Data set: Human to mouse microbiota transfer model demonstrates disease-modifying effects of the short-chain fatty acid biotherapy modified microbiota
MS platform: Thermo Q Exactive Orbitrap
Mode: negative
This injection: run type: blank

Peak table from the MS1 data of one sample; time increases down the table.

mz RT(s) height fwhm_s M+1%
121.0406 740 4.2e4 9 -
860.0431 741 1.4e5 25 -
515.8502 741 1.1e5 19 -
735.7495 741 1.1e5 14 -
788.7324 741 8.3e4 43 -
894.6955 741 6.1e4 7 -
840.6990 741 6.0e4 7 -
221.0819 741 6.0e4 6 -
730.0860 741 5.6e4 12 -
368.8848 742 1.1e5 12 -
719.7615 742 9.8e4 27 -
392.8541 742 8.7e4 39 -
122.9796 742 8.3e4 19 -
163.9941 742 7.5e4 81 -
683.7687 742 7.2e4 11 -
738.1104 742 7.1e4 20 -
122.9852 742 5.3e4 7 -
166.9331 742 4.9e4 13 -
652.7876 743 1.6e5 12 -
188.9570 743 1.5e5 57 -
118.9516 743 1.3e5 100 -
122.9760 743 1.2e5 7 -
184.9851 743 1.2e5 10 -
144.9871 743 1.1e5 18 -
1142.6129 743 7.6e4 6 -
274.9259 743 4.8e4 12 -
188.9101 744 9.1e4 19 -
830.7278 744 7.8e4 21 -
188.9215 744 1.5e5 27 -
852.7144 744 1.1e5 20 -
979.3368 744 8.2e4 6 -
141.9661 744 5.9e4 11 -
129.0193 744 4.7e4 6 -
119.0348 744 4.7e4 6 -
643.7947 745 1.2e5 31 -
749.7581 745 1.1e5 13 -
666.2790 745 1.0e5 65 59
599.8321 745 8.9e4 17 -
817.3929 745 8.1e4 17 -
730.7816 745 7.8e4 8 -
